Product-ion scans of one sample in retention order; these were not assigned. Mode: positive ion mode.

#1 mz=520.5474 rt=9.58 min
large [> 30 %]: 184.069	502.300	503.278 | medium [5–30 %]: 501.256	504.291 | small [≤ 5 %]: 457.154	458.209	459.057	477.168	485.311

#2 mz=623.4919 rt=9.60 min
large [> 30 %]: 423.071	423.257	477.180	495.217	551.179	569.130	604.197	605.246	606.219	607.004

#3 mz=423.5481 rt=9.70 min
large [> 30 %]: 405.214	407.242 | medium [5–30 %]: 255.138	265.119	283.181	335.150	353.162	381.151	404.229	406.284

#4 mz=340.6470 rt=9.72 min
large [> 30 %]: 155.124	186.235 | medium [5–30 %]: 196.905	200.196	269.153	294.232	296.264	322.259	323.151	324.333

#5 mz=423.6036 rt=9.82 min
large [> 30 %]: 405.259	406.266	407.256 | medium [5–30 %]: 295.170	323.205	337.184	379.276	387.192	389.268	404.204

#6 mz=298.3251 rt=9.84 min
large [> 30 %]: 186.240	279.180 | medium [5–30 %]: 156.052	223.022	234.053	269.085	270.210	271.298	280.230	281.166

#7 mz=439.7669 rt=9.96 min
large [> 30 %]: 355.181	403.255	405.236	421.213	422.213	423.240 | medium [5–30 %]: 283.138	335.089	363.259	371.179

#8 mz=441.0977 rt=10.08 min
large [> 30 %]: 341.202	423.246 | medium [5–30 %]: 337.217	342.200	353.170	355.180	405.264	406.247	421.270	424.254

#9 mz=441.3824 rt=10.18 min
large [> 30 %]: 422.281	423.264	424.242 | medium [5–30 %]: 337.179	341.192	355.178	405.242	406.271	407.227	421.250

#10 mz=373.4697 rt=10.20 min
large [> 30 %]: 116.142	300.284	354.347 | medium [5–30 %]: 282.280	283.262	301.252	336.215	355.149	355.381	358.183

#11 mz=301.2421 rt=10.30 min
large [> 30 %]: 245.002	255.103 | medium [5–30 %]: 207.022	211.803	213.178	244.204	246.232	270.053	273.116	283.245

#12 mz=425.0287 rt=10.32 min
large [> 30 %]: 405.251	407.274	408.283 | medium [5–30 %]: 251.150	283.101	335.231	353.162	387.159	389.252	406.334

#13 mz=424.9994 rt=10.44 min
large [> 30 %]: 405.269	407.216 | medium [5–30 %]: 263.154	283.141	335.202	337.185	387.264	389.252	406.243	408.254

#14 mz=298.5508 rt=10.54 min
large [> 30 %]: 246.057	279.161	280.112 | medium [5–30 %]: 199.928	239.170	263.178	270.178	280.316	280.835	281.211

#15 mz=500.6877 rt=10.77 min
large [> 30 %]: 482.336	483.366	485.268 | medium [5–30 %]: 236.138	359.127	481.249	484.369 | small [≤ 5 %]: 206.076	442.186	454.203

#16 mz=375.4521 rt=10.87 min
large [> 30 %]: 157.098	159.112	249.158	291.151 | medium [5–30 %]: 197.124	211.123	223.134	251.146	277.148	305.230

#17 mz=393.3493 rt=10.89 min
large [> 30 %]: 177.186	291.173	305.194	309.198	323.194	375.261 | medium [5–30 %]: 249.140	295.171	324.210	376.266

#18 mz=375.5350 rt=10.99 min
large [> 30 %]: 157.107	159.133	197.124	223.170	249.182	251.166	291.182	305.188 | medium [5–30 %]: 211.058	250.177

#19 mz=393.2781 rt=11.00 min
large [> 30 %]: 267.208	321.192	323.174	373.268	375.265 | medium [5–30 %]: 177.169	268.175	305.204	309.210	374.289

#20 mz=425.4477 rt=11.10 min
large [> 30 %]: 407.280 | medium [5–30 %]: 337.240	365.170	366.203	379.260	381.215	389.279	406.265	408.302	409.259

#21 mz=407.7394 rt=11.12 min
large [> 30 %]: 239.126	307.156	337.193	363.210	389.234	391.240 | medium [5–30 %]: 133.067	227.128	267.128	390.291

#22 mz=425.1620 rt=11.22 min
large [> 30 %]: 405.239	407.265	408.254 | medium [5–30 %]: 319.117	335.192	337.180	365.184	389.233	390.244	406.323

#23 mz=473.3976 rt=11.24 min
large [> 30 %]: 454.278	455.314	456.264 | medium [5–30 %]: 305.107	364.067	373.176	377.317	380.299	395.261	437.368

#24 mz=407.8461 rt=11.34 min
large [> 30 %]: 389.247	390.257	391.276 | medium [5–30 %]: 231.142	281.214	307.182	319.168	321.187	337.198	373.250

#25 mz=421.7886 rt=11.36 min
large [> 30 %]: 187.081	333.137	351.141	359.183	403.218	405.223 | medium [5–30 %]: 305.134	315.155	337.163	377.307

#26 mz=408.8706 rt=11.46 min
large [> 30 %]: 337.170	389.251	391.267 | medium [5–30 %]: 267.145	321.198	334.115	339.202	373.285	390.277	392.254

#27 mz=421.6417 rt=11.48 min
large [> 30 %]: 239.135	351.110	377.230	403.273	405.268 | medium [5–30 %]: 315.192	333.116	349.079	374.224	404.289

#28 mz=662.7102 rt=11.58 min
large [> 30 %]: 336.168	549.272	550.257 | medium [5–30 %]: 218.099	337.130	354.112	449.213	450.238	551.244 | small [≤ 5 %]: 338.202

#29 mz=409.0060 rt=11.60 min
large [> 30 %]: 267.146	337.179	389.269	390.225	391.258 | medium [5–30 %]: 268.155	269.189	307.210	361.289	392.239

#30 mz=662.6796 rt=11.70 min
large [> 30 %]: 336.144	449.224	549.253	550.271 | medium [5–30 %]: 218.108	337.210	450.240	551.275	607.302	643.182

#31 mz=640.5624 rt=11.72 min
large [> 30 %]: 196.133	214.084	527.222 | medium [5–30 %]: 427.187	447.162	612.239	621.365	621.956	622.366	623.081

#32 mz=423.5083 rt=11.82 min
large [> 30 %]: 405.261	406.278	407.282 | medium [5–30 %]: 165.131	199.095	215.107	265.133	283.157	321.250	377.352

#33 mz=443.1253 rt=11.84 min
large [> 30 %]: 423.243	424.236	425.240 | medium [5–30 %]: 299.176	301.107	317.145	395.233	405.189	407.230	426.360

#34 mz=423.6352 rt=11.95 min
large [> 30 %]: 353.174	365.208	405.266	406.286	407.253 | medium [5–30 %]: 281.150	299.188	335.129	377.275	404.232

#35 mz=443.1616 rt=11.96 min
large [> 30 %]: 423.288	424.257	425.258 | medium [5–30 %]: 186.235	299.136	317.154	319.198	353.244	405.224	426.265

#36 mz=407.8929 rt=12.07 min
large [> 30 %]: 379.287	389.273	391.278 | medium [5–30 %]: 239.116	241.115	265.091	323.215	349.239	351.177	390.266

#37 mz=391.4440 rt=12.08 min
large [> 30 %]: 227.077	267.171	303.150	321.182	373.227 | medium [5–30 %]: 215.052	265.080	307.276	320.212	372.201

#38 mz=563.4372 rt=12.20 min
large [> 30 %]: 195.992	224.077	293.201	308.090	399.240	517.202	545.330	546.342	561.449 | medium [5–30 %]: 504.145

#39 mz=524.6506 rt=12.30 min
large [> 30 %]: 313.258	359.197	359.703	360.206 | medium [5–30 %]: 314.254	331.294	358.189	360.716	361.219	387.254

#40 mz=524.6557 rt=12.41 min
large [> 30 %]: 313.275	359.232	359.737	360.209 | medium [5–30 %]: 314.295	331.271	357.724	360.700	387.172	479.199

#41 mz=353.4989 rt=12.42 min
large [> 30 %]: 334.123 | medium [5–30 %]: 145.084	226.083	235.928	307.022	307.355	308.709	332.056	335.119	336.052

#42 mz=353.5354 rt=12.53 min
large [> 30 %]: 334.106	335.132 | medium [5–30 %]: 108.106	161.174	175.098	187.076	212.241	251.210	311.053	324.397

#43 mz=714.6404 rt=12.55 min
large [> 30 %]: 640.390	668.331	696.383	697.325 | medium [5–30 %]: 533.093	669.169	669.481	694.470	695.303	712.276

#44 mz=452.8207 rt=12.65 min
large [> 30 %]: 312.378 | medium [5–30 %]: 310.367	313.332 | small [≤ 5 %]: 172.171	184.193

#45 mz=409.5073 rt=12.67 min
large [> 30 %]: 283.194	284.179	321.178	339.193	351.254	391.253	392.255	393.278 | medium [5–30 %]: 229.145	285.139

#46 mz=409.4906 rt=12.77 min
large [> 30 %]: 267.177	284.152	285.157	391.299 | medium [5–30 %]: 249.171	268.160	271.145	283.121	307.180	365.191

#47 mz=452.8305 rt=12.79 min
large [> 30 %]: 312.369 | medium [5–30 %]: 184.190 | small [≤ 5 %]: 238.105	255.162	314.324	407.261	408.261	433.304	435.309	436.207

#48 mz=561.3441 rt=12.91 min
large [> 30 %]: 559.378 | medium [5–30 %]: 379.317	497.224	498.125	519.298	524.209	542.206	543.215	544.242	555.185

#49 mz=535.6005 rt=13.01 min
large [> 30 %]: 353.245 | medium [5–30 %]: 205.067	354.216	489.162 | small [≤ 5 %]: 206.075	355.236	490.316	494.021	495.225	501.298

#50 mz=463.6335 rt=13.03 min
large [> 30 %]: 355.200 | medium [5–30 %]: 194.149	338.167	356.187	445.248	446.308	447.337 | small [≤ 5 %]: 360.241	403.260	428.680

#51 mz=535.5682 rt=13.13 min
large [> 30 %]: 353.255 | medium [5–30 %]: 205.052	354.237	435.913	443.059	479.989	489.192	491.280	516.262	519.503

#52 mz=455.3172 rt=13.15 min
large [> 30 %]: 313.366	409.283 | medium [5–30 %]: 244.264	297.318	341.151	407.243	410.335	436.286	437.255	438.231

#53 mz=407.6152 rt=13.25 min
large [> 30 %]: 337.176	365.229	389.269 | medium [5–30 %]: 255.133	265.204	267.144	283.086	301.156	319.263	390.265

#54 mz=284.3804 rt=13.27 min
large [> 30 %]: 135.110	177.037	187.153	243.810	247.281	248.221	263.938	265.114	266.231	268.307

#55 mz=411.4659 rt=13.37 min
large [> 30 %]: 267.186	285.139	287.183	315.212	323.233	341.222	393.279 | medium [5–30 %]: 269.195	327.180	375.253

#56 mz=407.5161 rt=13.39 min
large [> 30 %]: 225.109	325.179	371.280	389.234 | medium [5–30 %]: 199.079	241.064	247.149	265.150	319.167	390.256

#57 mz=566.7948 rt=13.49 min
large [> 30 %]: 341.299	387.231	388.202 | medium [5–30 %]: 342.338	387.710	388.720	389.196	507.230 | small [≤ 5 %]: 386.702	415.184

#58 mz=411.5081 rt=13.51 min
large [> 30 %]: 269.195	285.169	353.263	354.229	393.300 | medium [5–30 %]: 173.100	175.144	191.103	241.141	283.187

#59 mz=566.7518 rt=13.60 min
large [> 30 %]: 341.314	387.233	387.725	388.230 | medium [5–30 %]: 342.361	385.751	388.739	389.244	415.235	551.278

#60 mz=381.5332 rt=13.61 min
large [> 30 %]: 269.145	308.334	333.303	334.022	338.345	339.106	340.218	348.303	362.248	367.866

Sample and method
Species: Fungi
Instrument: amaZon X
Preparation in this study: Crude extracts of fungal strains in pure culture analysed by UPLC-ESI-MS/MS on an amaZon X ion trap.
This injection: setting: root endosphere isolate; material: crude extract of pure fungal culture; method: UPLC-ESI-MS/MS, amaZon X
Dataset: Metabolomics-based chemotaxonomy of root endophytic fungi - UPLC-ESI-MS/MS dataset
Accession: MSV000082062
